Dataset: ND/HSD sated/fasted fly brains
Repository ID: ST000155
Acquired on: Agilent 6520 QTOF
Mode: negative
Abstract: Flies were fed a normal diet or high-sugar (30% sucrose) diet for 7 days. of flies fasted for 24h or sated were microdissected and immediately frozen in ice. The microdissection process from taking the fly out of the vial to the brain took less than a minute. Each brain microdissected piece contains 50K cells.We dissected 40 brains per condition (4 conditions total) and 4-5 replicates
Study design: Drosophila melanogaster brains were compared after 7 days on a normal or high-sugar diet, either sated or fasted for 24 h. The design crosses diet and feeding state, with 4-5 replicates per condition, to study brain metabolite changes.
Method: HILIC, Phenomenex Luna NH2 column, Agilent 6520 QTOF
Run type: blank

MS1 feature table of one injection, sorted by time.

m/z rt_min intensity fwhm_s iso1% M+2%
984.004 29.43 6.8e2 12 - -
967.997 29.47 1.3e3 17 - -
1030.011 29.47 1.2e3 47 - -
691.977 29.47 1.1e3 33 - -
983.990 29.47 9.3e2 8 - -
1031.986 29.47 8.0e2 5 - -
261.058 29.47 6.1e2 20 - -
700.797 29.47 6.0e2 46 - -
794.011 29.47 5.7e2 21 - -
554.816 29.48 7.8e2 44 - -
551.815 29.48 5.6e2 14 - -
621.822 29.48 5.3e2 21 - -
441.871 29.50 1.3e3 65 - -
233.047 29.50 1.0e3 19 - -
168.963 29.50 9.6e2 31 - -
581.813 29.50 5.4e2 32 - -
291.097 29.52 6.4e2 6 - -
706.991 29.52 6.0e2 32 - -
502.834 29.53 7.3e2 28 - -
313.906 29.53 7.1e2 47 - -
293.179 29.57 7.0e2 14 - -
640.779 29.57 6.9e2 11 - -
319.887 29.57 5.9e2 53 - -
351.102 29.57 5.6e2 9 - -
432.834 29.57 5.2e2 7 - -
478.831 29.58 8.1e2 21 - -
193.056 29.60 9.8e2 25 - -
442.868 29.60 8.9e2 91 - -
199.172 29.60 7.7e2 12 - -
658.789 29.60 5.9e2 25 - -
268.153 29.60 5.3e2 8 - -
537.807 29.62 8.1e2 27 - -
434.972 29.62 7.7e2 45 - -
209.931 29.62 6.2e2 7 - -
253.022 29.63 1.1e3 8 - -
287.912 29.63 1.1e3 120 - -
254.906 29.63 9.5e2 22 - -
196.904 29.63 9.0e2 13 - -
275.108 29.63 6.1e2 14 - -
807.989 29.63 5.4e2 15 - -
